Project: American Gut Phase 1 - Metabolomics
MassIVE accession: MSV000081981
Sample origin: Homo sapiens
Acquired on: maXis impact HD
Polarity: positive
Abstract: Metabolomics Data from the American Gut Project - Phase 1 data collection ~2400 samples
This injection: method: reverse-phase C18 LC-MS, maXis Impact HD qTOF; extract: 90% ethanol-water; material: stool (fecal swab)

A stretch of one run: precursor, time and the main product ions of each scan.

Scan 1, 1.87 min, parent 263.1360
224.1383:0.036 / 233.7319:0.031 / 247.1508:0.033 / 260.9935:0.036 / 261.1298:1.000 / 263.1367:0.412

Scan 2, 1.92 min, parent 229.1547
85.1002:0.043 / 86.0957:0.459 / 105.0327:0.037 / 114.9730:0.050 / 116.0712:1.000 / 117.0681:0.039 / 123.1090:0.039 / 135.0230:0.039 / 136.0701:0.039 / 149.9819:0.044 / 150.0643:0.046 / 156.0385:0.048 / 165.0526:0.050 / 167.0234:0.041 / 177.0040:0.063 / 181.9482:0.091 / 182.0888:0.069 / 182.9963:0.044 / 186.9522:0.048 / 186.9815:0.039 / 191.0547:0.057 / 192.0698:0.043 / 196.1120:0.044 / 204.9650:0.081 / 211.1214:0.072 / 213.0928:0.041 / 224.0945:0.059 / 229.1528:0.668

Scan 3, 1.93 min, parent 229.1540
86.0975:0.475 / 96.0421:0.030 / 110.0483:0.030 / 112.0291:0.039 / 113.0597:0.035 / 116.0709:1.000 / 125.0215:0.034 / 141.1028:0.040 / 161.9996:0.040 / 163.9365:0.039 / 183.0401:0.063 / 184.1082:0.044 / 190.9642:0.035 / 192.9792:0.030 / 194.0689:0.037 / 194.0947:0.037 / 205.1069:0.038 / 210.1150:0.037 / 211.0995:0.034 / 219.1319:0.056 / 229.1570:0.714

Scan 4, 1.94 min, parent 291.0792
83.0427:0.077 / 85.0280:0.061 / 86.0947:0.056 / 131.0311:0.073 / 135.0249:0.080 / 135.9895:0.080 / 137.0659:0.082 / 139.0042:0.092 / 149.1377:0.061 / 152.0694:0.070 / 158.0778:0.128 / 163.0307:0.068 / 167.0442:0.114 / 177.0399:0.051 / 190.0667:0.058 / 191.0748:0.061 / 200.0205:0.075 / 219.0773:0.061 / 221.0680:0.109 / 227.2048:0.104 / 231.0804:0.061 / 232.0739:0.073 / 235.0466:0.097 / 265.0821:0.061 / 283.0877:0.082 / 285.0236:0.053 / 289.0898:1.000 / 291.0824:0.596

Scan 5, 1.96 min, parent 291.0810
104.0399:0.083 / 115.0476:0.072 / 124.0362:0.063 / 131.0836:0.045 / 132.1063:0.072 / 133.0140:0.043 / 149.0133:0.061 / 151.0374:0.081 / 159.0779:0.054 / 161.0611:0.050 / 167.0877:0.072 / 172.0717:0.045 / 183.0624:0.061 / 196.0054:0.054 / 204.0133:0.063 / 212.0262:0.045 / 216.0385:0.063 / 216.9467:0.072 / 227.0501:0.070 / 231.0839:0.072 / 233.0753:0.072 / 260.1162:0.077 / 263.1071:0.054 / 272.7781:0.072 / 273.1220:0.047 / 275.0890:0.041 / 282.1558:0.079 / 289.0881:1.000

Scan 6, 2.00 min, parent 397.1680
100.0206:0.089 / 103.0214:0.080 / 116.0694:0.086 / 127.0427:0.080 / 143.0751:0.104 / 145.0493:0.086 / 163.0387:0.104 / 171.0689:0.086 / 174.1421:0.114 / 183.1117:0.080 / 189.0812:0.092 / 193.0475:0.101 / 193.1012:0.089 / 208.0721:0.086 / 214.1169:0.095 / 233.0362:0.101 / 241.0097:0.107 / 242.0454:0.083 / 289.0173:0.098 / 293.1266:0.086 / 299.0066:0.110 / 305.1233:0.086 / 305.1526:0.203 / 327.0925:0.083 / 377.0154:0.193 / 379.1538:0.086 / 395.1659:0.107 / 397.1711:1.000

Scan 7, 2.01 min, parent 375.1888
84.0799:0.087 / 86.0971:1.000 / 122.0323:0.080 / 127.0555:0.077 / 140.0429:0.070 / 147.0711:0.085 / 149.0118:0.104 / 173.1276:0.174 / 177.0541:0.085 / 187.0665:0.214 / 189.1229:0.169 / 190.0726:0.112 / 205.0930:0.092 / 227.1962:0.117 / 248.9280:0.072 / 254.1499:0.385 / 272.1639:0.448 / 276.1512:0.097 / 282.1464:0.406 / 283.0487:0.109 / 283.1513:0.152 / 300.1518:0.607 / 301.0637:0.159 / 301.1526:0.119 / 301.1852:0.124 / 331.6700:0.085 / 359.1209:0.095 / 373.1148:0.080

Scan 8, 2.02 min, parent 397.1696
96.0806:0.088 / 109.0689:0.101 / 127.0387:0.138 / 134.0895:0.104 / 169.0840:0.111 / 175.1212:0.115 / 216.1204:0.125 / 220.1117:0.094 / 222.0561:0.108 / 234.1139:0.084 / 249.0377:0.178 / 255.1890:0.101 / 268.0847:0.084 / 277.0230:0.108 / 281.0981:0.081 / 305.0177:0.088 / 305.1571:0.118 / 306.1648:0.098 / 321.0070:0.088 / 325.0351:0.088 / 327.9453:0.088 / 335.1719:0.138 / 341.0551:0.094 / 380.1664:0.098 / 395.1600:0.162 / 395.2921:0.084 / 395.4058:0.098 / 397.1638:1.000

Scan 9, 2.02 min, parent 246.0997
118.0660:0.099 / 146.0621:0.435 / 147.1175:0.129 / 150.0514:0.112 / 156.0777:0.216 / 156.8878:0.254 / 157.9072:0.078 / 159.0657:0.116 / 160.0406:0.082 / 167.0283:0.078 / 177.1253:0.108 / 186.0251:0.181 / 188.0707:1.000 / 188.9146:0.112 / 195.0895:0.095 / 205.0175:0.116 / 205.0385:0.129 / 223.0499:0.086 / 226.2529:0.078 / 228.0533:0.095 / 228.2200:0.086 / 231.0849:0.091

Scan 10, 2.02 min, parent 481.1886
111.0441:0.043 / 149.0132:0.039 / 158.0558:0.050 / 220.1747:0.050 / 241.0151:0.043 / 243.1141:0.062 / 248.1672:0.068 / 254.0436:0.058 / 265.1100:0.048 / 273.0610:0.068 / 274.9907:0.056 / 277.9780:0.048 / 282.1003:0.060 / 313.1445:0.066 / 327.0399:0.045 / 347.1961:0.054 / 353.9109:0.062 / 361.1001:0.050 / 378.0126:0.070 / 391.2217:0.045 / 404.0373:0.074 / 404.2659:0.047 / 462.1630:0.048 / 470.5096:0.043 / 478.1900:0.043 / 478.2395:0.041 / 479.1537:0.101 / 481.1904:1.000

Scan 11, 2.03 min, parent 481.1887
131.0005:0.077 / 144.0486:0.103 / 149.0027:0.103 / 158.0805:0.103 / 175.0941:0.083 / 185.9958:0.080 / 202.0837:0.120 / 206.0961:0.123 / 243.0806:0.133 / 249.0450:0.097 / 251.9937:0.083 / 276.1257:0.163 / 290.1005:0.090 / 319.1366:0.157 / 329.0801:0.110 / 331.2144:0.087 / 338.1148:0.110 / 357.6568:0.107 / 379.1652:0.153 / 392.0534:0.080 / 395.2184:0.090 / 405.1891:0.113 / 409.0161:0.193 / 443.5388:0.087 / 464.2077:0.080 / 478.7108:0.093 / 479.1451:0.137 / 481.1866:1.000

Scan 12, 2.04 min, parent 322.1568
128.0721:0.038 / 166.0805:0.043 / 172.0618:0.036 / 246.9850:0.040 / 273.1008:0.036 / 303.1403:1.000 / 304.1487:0.134 / 322.1564:0.260

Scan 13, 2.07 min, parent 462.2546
89.0596:0.198 / 107.0659:0.031 / 133.0848:0.228 / 145.0488:0.040 / 147.0807:0.033 / 177.1112:0.168 / 195.1213:0.039 / 231.9909:0.031 / 235.1156:0.048 / 239.1478:0.053 / 283.1744:1.000 / 284.1761:0.090 / 305.1586:0.046 / 321.1099:0.031 / 390.0147:0.043 / 426.2223:0.035 / 462.2593:0.161

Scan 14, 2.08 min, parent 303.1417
86.0945:0.036 / 122.0284:0.052 / 147.0807:0.051 / 152.0695:0.030 / 162.0526:0.052 / 163.0601:0.067 / 173.1208:0.039 / 174.1024:0.064 / 184.0736:0.037 / 184.0980:0.051 / 191.1220:0.033 / 192.9997:0.039 / 193.1038:0.052 / 195.0257:0.037 / 209.1175:0.040 / 212.0320:0.036 / 213.0654:0.045 / 215.0972:0.037 / 228.0306:0.043 / 230.0802:0.036 / 255.9726:0.037 / 263.0765:0.042 / 266.0461:0.036 / 267.9707:0.033 / 281.1152:0.040 / 285.1279:0.051 / 294.1679:0.034 / 303.1410:1.000

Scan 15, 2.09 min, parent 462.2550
89.0599:0.183 / 133.0872:0.167 / 283.1759:1.000 / 284.1768:0.178 / 305.1589:0.092 / 462.2505:0.179

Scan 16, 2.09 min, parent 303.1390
85.0275:0.029 / 86.0994:0.035 / 116.0662:0.035 / 136.0614:0.024 / 149.0558:0.031 / 164.0483:0.024 / 165.0524:0.025 / 166.0592:0.040 / 170.0616:0.044 / 174.0770:0.024 / 191.0639:0.025 / 199.1715:0.036 / 209.0631:0.029 / 209.1051:0.036 / 211.1222:0.121 / 226.0814:0.040 / 227.1467:0.037 / 230.8575:0.027 / 258.0421:0.031 / 258.9175:0.039 / 266.9818:0.026 / 273.0853:0.043 / 276.1615:0.025 / 279.9849:0.043 / 285.1270:0.036 / 294.1377:0.036 / 301.1938:0.036 / 303.1417:1.000

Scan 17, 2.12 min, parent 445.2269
89.0584:0.173 / 99.0682:0.102 / 133.0851:0.294 / 155.1230:0.090 / 178.1141:0.075 / 189.0897:0.080 / 196.0570:0.073 / 213.1146:0.083 / 224.8658:0.073 / 230.9582:0.071 / 244.0147:0.075 / 245.0692:0.068 / 255.0229:0.071 / 283.1194:0.080 / 283.1733:1.000 / 283.2682:0.083 / 284.1797:0.139 / 285.1882:0.105 / 293.0380:0.068 / 293.1583:0.083 / 295.1008:0.071 / 297.0424:0.231 / 311.0432:0.109 / 317.1385:0.095 / 353.0604:0.202 / 355.0534:0.100 / 424.9047:0.068 / 443.1357:0.119

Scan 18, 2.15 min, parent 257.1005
84.0820:0.040 / 89.0550:0.055 / 107.0586:0.070 / 110.0786:0.075 / 112.9679:0.036 / 126.0542:0.051 / 130.9990:0.049 / 157.9822:0.055 / 158.0918:0.066 / 159.9316:0.038 / 167.0234:0.055 / 175.0119:0.068 / 186.0681:0.070 / 197.1289:0.085 / 202.9967:0.051 / 211.1789:0.113 / 212.8627:0.049 / 223.0508:0.058 / 225.0938:0.124 / 238.1227:0.053 / 241.0942:0.045 / 255.1144:0.060 / 257.1017:1.000

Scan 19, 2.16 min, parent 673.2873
113.0594:0.049 / 139.0374:0.049 / 207.0943:0.042 / 218.9769:0.044 / 239.9152:0.045 / 254.0055:0.061 / 271.0746:0.045 / 275.0410:0.053 / 329.0164:0.061 / 349.1918:0.068 / 351.1927:0.045 / 364.0869:0.044 / 370.1813:0.045 / 373.9699:0.059 / 403.1159:0.045 / 419.0212:0.066 / 427.5112:0.057 / 435.2240:0.055 / 474.4244:0.049 / 494.1850:0.047 / 501.1405:0.049 / 511.2391:0.127 / 512.2280:0.045 / 533.1771:0.044 / 578.1148:0.051 / 579.0519:0.042 / 611.3461:0.047 / 673.2890:1.000

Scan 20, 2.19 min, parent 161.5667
93.0204:0.072 / 113.0359:0.159 / 115.0101:0.087 / 124.9928:0.069 / 126.0466:0.373 / 132.9621:0.105 / 135.0500:0.383 / 137.9008:0.059 / 139.0526:1.000 / 140.0573:0.067 / 143.0034:0.051 / 145.0178:0.280 / 148.0347:0.051 / 148.0577:0.355 / 154.9559:0.051

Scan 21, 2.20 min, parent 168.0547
102.9708:0.063 / 105.0458:0.061 / 126.0293:0.059 / 139.0502:0.222 / 146.9628:0.037 / 148.0574:0.045 / 148.9909:0.051 / 150.9704:0.079 / 151.1039:0.059 / 155.0488:0.049 / 157.9890:0.052 / 168.0547:1.000

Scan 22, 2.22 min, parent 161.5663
100.9901:0.104 / 104.0288:0.129 / 113.0385:0.349 / 122.0419:0.236 / 126.0448:0.901 / 132.0049:0.129 / 135.0497:0.187 / 139.0520:1.000 / 145.0209:0.125 / 146.0591:0.179 / 148.0562:0.253 / 149.0112:0.104 / 152.0534:0.125

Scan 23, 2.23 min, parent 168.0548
84.0832:0.035 / 84.9583:0.049 / 90.0649:0.037 / 107.0848:0.074 / 113.0341:0.031 / 126.0892:0.027 / 126.1648:0.024 / 130.0380:0.049 / 135.0489:0.095 / 139.0492:0.164 / 143.9777:0.058 / 146.0412:0.053 / 148.0574:0.137 / 155.0460:0.037 / 168.0547:1.000

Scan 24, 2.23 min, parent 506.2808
89.0613:0.099 / 90.0614:0.031 / 116.0716:0.049 / 131.0728:0.031 / 133.0855:0.286 / 134.0909:0.059 / 239.1479:0.044 / 327.2012:1.000 / 328.2019:0.159 / 349.1876:0.097 / 436.7719:0.033 / 506.2791:0.270

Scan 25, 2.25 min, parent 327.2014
83.0476:0.095 / 84.0416:0.109 / 84.0809:0.204 / 85.0293:0.194 / 89.0611:0.714 / 103.0409:0.282 / 119.0714:0.204 / 121.1092:0.126 / 131.0712:0.109 / 133.0874:0.459 / 138.0899:0.095 / 149.0158:0.102 / 149.1018:0.126 / 150.0509:0.102 / 177.1097:0.323 / 192.0836:0.133 / 211.1589:0.109 / 216.0712:0.109 / 233.0400:0.099 / 234.0328:0.112 / 246.0160:0.116 / 247.1120:0.109 / 265.1247:0.446 / 280.1685:0.139 / 283.1782:0.146 / 311.1328:0.150 / 325.2134:0.109 / 327.2040:1.000

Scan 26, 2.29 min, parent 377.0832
98.0591:0.088 / 129.1018:0.092 / 132.0427:0.092 / 135.0461:0.106 / 139.1098:0.099 / 148.0553:0.092 / 149.0561:0.109 / 163.0363:0.218 / 167.0205:0.166 / 168.0475:0.099 / 169.0577:0.102 / 172.9571:0.123 / 175.1217:0.102 / 177.0567:0.113 / 183.0791:0.120 / 212.1119:0.095 / 225.1387:0.102 / 227.1970:0.123 / 236.0749:0.166 / 268.1847:0.127 / 276.0784:0.109 / 282.1379:0.137 / 292.0710:0.148 / 351.1136:0.099 / 361.1496:0.095 / 375.1739:0.102 / 375.2221:0.106 / 377.0815:1.000

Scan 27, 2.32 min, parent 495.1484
97.0297:0.047 / 101.0754:0.054 / 131.0848:0.044 / 133.0809:0.046 / 139.0836:0.043 / 149.0091:0.046 / 169.1423:0.057 / 208.0684:0.060 / 212.0533:0.046 / 215.1429:0.043 / 219.1051:0.044 / 226.0114:0.046 / 243.1257:0.047 / 254.0071:0.043 / 259.0630:0.055 / 281.1486:0.049 / 286.1742:0.043 / 289.0478:0.043 / 291.0350:0.057 / 303.0210:0.043 / 304.1742:0.047 / 338.0539:0.046 / 375.2021:0.109 / 393.1684:0.043 / 420.0931:0.057 / 492.3933:0.052 / 493.2330:0.073 / 495.1465:1.000

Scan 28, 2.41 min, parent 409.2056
86.0963:0.031 / 123.0464:0.021 / 145.0490:0.030 / 156.0685:0.021 / 163.0357:0.022 / 164.1085:0.041 / 183.0826:0.021 / 194.1195:0.023 / 212.1290:0.024 / 229.0992:0.035 / 230.1361:0.054 / 245.1804:0.022 / 251.0834:0.023 / 287.1949:0.024 / 323.1980:0.129 / 324.2022:0.038 / 365.1470:0.063 / 371.2208:0.122 / 372.1783:0.025 / 372.2251:0.029 / 389.2359:0.087 / 391.1500:0.043 / 391.1934:0.512 / 392.2022:0.031 / 407.1519:0.043 / 407.1821:0.047 / 407.2517:0.027 / 409.2043:1.000

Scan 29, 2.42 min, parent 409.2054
86.0979:0.048 / 130.9994:0.018 / 138.0213:0.020 / 157.1349:0.018 / 168.0968:0.018 / 175.0793:0.019 / 188.0769:0.021 / 189.1277:0.021 / 212.1298:0.028 / 229.0991:0.038 / 230.1371:0.040 / 277.1074:0.021 / 277.1895:0.037 / 315.0276:0.024 / 318.1318:0.030 / 323.1946:0.148 / 324.2022:0.030 / 353.2096:0.021 / 365.1500:0.044 / 371.2163:0.159 / 375.1346:0.021 / 389.2303:0.052 / 391.1921:0.303 / 392.1647:0.029 / 392.1949:0.031 / 407.1794:0.042 / 407.2322:0.063 / 409.2035:1.000

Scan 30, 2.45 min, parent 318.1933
79.0684:0.073 / 83.0867:0.099 / 111.0857:0.092 / 116.0705:0.476 / 127.0411:0.193 / 130.0531:0.064 / 145.0518:0.092 / 157.0870:0.242 / 169.1119:0.079 / 175.0951:0.092 / 180.1017:0.124 / 189.0125:0.064 / 189.1216:0.066 / 211.1573:0.109 / 239.1507:0.403 / 274.1866:0.071 / 275.1653:0.296 / 281.1654:0.154 / 290.1376:0.075 / 290.1722:0.356 / 291.1795:0.075 / 299.1739:0.148 / 306.1317:0.120 / 307.0731:0.069 / 307.6817:0.586 / 308.1829:0.341 / 316.6807:0.082 / 318.1891:1.000

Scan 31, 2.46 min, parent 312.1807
87.0453:0.080 / 167.0703:0.908 / 168.0755:0.137 / 253.1082:0.146 / 312.1802:1.000

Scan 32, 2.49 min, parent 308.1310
89.0575:0.037 / 112.0909:0.032 / 123.0491:0.041 / 163.0209:0.034 / 189.0458:0.042 / 205.0921:0.091 / 207.0516:0.038 / 227.1046:1.000 / 228.1071:0.079 / 233.0711:0.034 / 251.0810:0.143 / 283.1699:0.070 / 308.1315:0.700

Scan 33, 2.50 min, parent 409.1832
275.1073:0.035 / 407.1893:1.000 / 409.1848:0.800

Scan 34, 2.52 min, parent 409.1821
349.1825:0.105 / 407.1889:1.000 / 409.1849:0.579

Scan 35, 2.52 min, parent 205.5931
113.0347:0.040 / 119.0299:0.031 / 121.0346:0.033 / 126.0425:0.088 / 133.0199:0.037 / 139.0508:0.382 / 142.9972:0.047 / 145.0182:0.163 / 148.0586:0.150 / 152.0591:0.032 / 155.0282:0.034 / 160.0550:0.059 / 161.0650:1.000 / 163.0269:0.223 / 174.0477:0.035 / 177.0453:0.048 / 181.0406:0.141 / 182.0752:0.043 / 183.0779:0.890 / 184.0838:0.033 / 189.0445:0.188 / 190.0461:0.035

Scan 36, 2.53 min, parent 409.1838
349.1842:0.106 / 407.1894:1.000 / 409.1877:0.140

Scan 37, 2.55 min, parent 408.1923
349.1823:0.487 / 350.1854:0.082 / 408.1926:1.000

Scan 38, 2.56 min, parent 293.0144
82.0646:0.063 / 85.0284:0.068 / 118.0857:0.068 / 126.0255:0.061 / 132.1028:0.063 / 137.0039:0.047 / 157.9890:0.054 / 163.0009:0.063 / 169.1376:0.054 / 177.0244:0.049 / 186.0411:0.068 / 188.0309:0.087 / 193.1342:0.049 / 198.1280:0.054 / 201.0212:0.108 / 204.1011:0.045 / 210.0220:0.075 / 221.0698:0.038 / 247.0437:0.063 / 253.1628:0.061 / 263.0549:0.059 / 264.0365:0.056 / 269.8928:0.063 / 275.1251:0.061 / 276.0775:0.049 / 293.0115:1.000

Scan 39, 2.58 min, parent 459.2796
83.8897:0.082 / 89.0603:1.000 / 131.0830:0.070 / 133.0852:0.506 / 139.0376:0.204 / 160.0895:0.067 / 165.0689:0.084 / 166.1277:0.077 / 171.0390:0.077 / 175.0964:0.120 / 177.1125:0.372 / 207.1182:0.067 / 219.1255:0.067 / 221.1386:0.242 / 225.0575:0.122 / 231.0948:0.182 / 237.0335:0.091 / 247.1357:0.084 / 248.1102:0.113 / 277.0694:0.067 / 313.1668:0.070 / 353.2094:0.077 / 367.1081:0.103 / 376.1550:0.077 / 410.9657:0.079 / 414.2151:0.091 / 415.2595:0.084 / 459.2754:0.506

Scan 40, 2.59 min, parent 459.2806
89.0591:0.651 / 107.0658:0.080 / 120.0859:0.066 / 133.0843:0.555 / 166.0443:0.066 / 168.1179:0.062 / 177.1123:0.354 / 182.0796:0.082 / 182.1125:0.066 / 183.0916:0.058 / 214.1641:0.058 / 221.1370:0.173 / 229.0936:0.064 / 239.1683:0.078 / 243.1454:0.062 / 311.1126:0.066 / 312.0721:0.057 / 327.2197:0.097 / 367.0653:0.058 / 367.1023:0.128 / 367.1562:0.057 / 380.2047:0.057 / 415.2606:0.100 / 423.8988:0.091 / 434.7248:0.058 / 435.1954:0.073 / 444.2421:0.082 / 459.2772:1.000

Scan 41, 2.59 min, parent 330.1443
91.0460:0.030 / 109.0680:0.028 / 115.0415:0.024 / 136.0759:0.024 / 141.0079:0.024 / 151.0739:0.057 / 161.0686:0.030 / 168.0757:0.027 / 173.1086:0.026 / 183.0759:0.027 / 185.1642:0.040 / 188.0750:0.033 / 189.0400:0.074 / 203.0779:0.031 / 205.0410:0.026 / 207.0569:0.038 / 213.1644:0.045 / 221.0307:0.023 / 227.1024:0.107 / 233.0669:0.040 / 239.1514:0.024 / 248.1053:0.045 / 249.1174:0.690 / 251.0804:0.049 / 277.0935:0.070 / 292.1279:0.024 / 321.1213:0.032 / 330.1451:1.000

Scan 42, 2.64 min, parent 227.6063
126.0458:0.143 / 139.0523:0.108 / 145.0159:0.158 / 148.0589:0.088 / 160.0585:0.046 / 161.0655:0.536 / 163.0290:0.353 / 174.0744:0.087 / 181.0387:0.117 / 183.0782:0.694 / 189.0439:0.119 / 196.0894:0.072 / 205.0914:1.000 / 206.0910:0.067 / 207.0528:0.446 / 208.0574:0.056 / 215.0587:0.046 / 225.0654:0.123

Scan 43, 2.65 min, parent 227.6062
100.9925:0.055 / 114.0978:0.055 / 136.9773:0.037 / 139.0504:0.228 / 145.0169:0.075 / 148.0563:0.201 / 158.8082:0.042 / 160.0569:0.046 / 161.0652:0.959 / 162.0680:0.039 / 163.0282:0.377 / 174.0729:0.060 / 177.0475:0.041 / 181.0351:0.144 / 183.0784:0.544 / 189.0429:0.132 / 191.0448:0.041 / 195.1342:0.041 / 205.0286:0.041 / 205.0928:1.000 / 206.0936:0.065 / 207.0543:0.466 / 208.1085:0.049 / 225.0651:0.062 / 225.7832:0.041

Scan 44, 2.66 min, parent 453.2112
393.2109:0.119 / 451.2151:1.000 / 453.2139:0.116

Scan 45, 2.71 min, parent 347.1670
116.0716:0.067 / 147.0755:0.041 / 155.0706:0.057 / 164.0729:0.057 / 179.0979:0.054 / 206.0195:0.059 / 209.1205:0.043 / 210.0268:0.046 / 215.1039:0.049 / 215.1324:0.082 / 236.0312:0.059 / 239.0462:0.065 / 245.1873:0.046 / 247.0204:0.043 / 257.1388:0.064 / 263.0377:0.064 / 267.2106:0.051 / 281.0316:0.044 / 289.1307:0.049 / 295.3173:0.056 / 301.1161:0.046 / 301.1432:0.061 / 302.0483:0.121 / 310.1437:0.046 / 325.0661:0.083 / 331.1284:0.057 / 345.1578:0.097 / 347.1665:1.000

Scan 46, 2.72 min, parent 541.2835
157.0898:0.031 / 158.1122:0.037 / 159.0809:0.028 / 170.0501:0.029 / 225.9938:0.031 / 226.0524:0.030 / 233.0650:0.055 / 239.1569:0.064 / 251.0793:0.042 / 286.1195:0.028 / 296.1221:0.030 / 307.1968:0.032 / 337.0053:0.034 / 355.0007:0.029 / 365.1581:0.035 / 379.7188:0.035 / 411.1973:0.028 / 415.1235:0.029 / 459.0623:0.042 / 495.6565:0.033 / 497.2221:0.111 / 498.2252:0.030 / 523.1644:0.028 / 523.2747:0.205 / 524.2741:0.081 / 527.1276:0.028 / 539.2712:0.162 / 541.2847:1.000

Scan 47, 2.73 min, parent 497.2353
495.2413:1.000 / 497.2350:0.997

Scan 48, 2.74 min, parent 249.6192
89.0601:0.049 / 139.0532:0.079 / 145.0172:0.137 / 148.0562:0.057 / 152.0599:0.049 / 161.0652:0.419 / 163.0277:0.217 / 174.0729:0.116 / 181.0370:0.084 / 183.0779:0.287 / 184.0770:0.037 / 187.0302:0.036 / 189.0455:0.222 / 196.0831:0.059 / 205.0389:0.056 / 205.0914:0.284 / 206.1039:0.041 / 207.0542:0.469 / 218.0967:0.066 / 225.0639:0.114 / 227.1044:1.000 / 228.1051:0.077 / 231.0524:0.043 / 233.0694:0.384

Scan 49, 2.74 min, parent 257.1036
89.0609:0.065 / 134.9720:0.087 / 138.0306:0.114 / 139.0533:0.124 / 146.0438:0.086 / 147.0387:0.386 / 160.0448:0.216 / 160.9909:0.087 / 174.0726:0.084 / 178.9991:0.224 / 182.0609:0.436 / 183.0573:0.068 / 184.9891:0.070 / 195.0553:0.083 / 202.9992:0.072 / 203.0721:0.068 / 204.0732:0.334 / 205.0144:0.227 / 206.9984:0.064 / 212.0869:0.091 / 218.0201:0.065 / 221.0697:0.076 / 231.0300:0.094 / 235.0909:0.324 / 248.0354:0.100 / 249.0391:0.229 / 253.0274:0.075 / 257.1054:1.000

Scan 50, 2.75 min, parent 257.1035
89.0594:0.114 / 137.0349:0.072 / 138.0339:0.144 / 139.0319:0.089 / 143.9882:0.070 / 147.0406:0.339 / 148.0430:0.074 / 149.0147:0.068 / 160.0458:0.332 / 161.0518:0.105 / 178.9984:0.228 / 181.0768:0.089 / 182.0592:0.146 / 183.0582:0.102 / 183.0800:0.165 / 190.0675:0.070 / 195.0510:0.068 / 196.0889:0.089 / 203.0199:0.091 / 204.0740:0.365 / 205.0159:0.160 / 205.0894:0.116 / 226.0872:0.075 / 234.0899:0.081 / 235.0934:0.082 / 247.0276:0.107 / 249.0434:0.179 / 257.1032:1.000

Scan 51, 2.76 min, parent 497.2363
437.2361:0.097 / 495.2410:1.000 / 497.2393:0.137
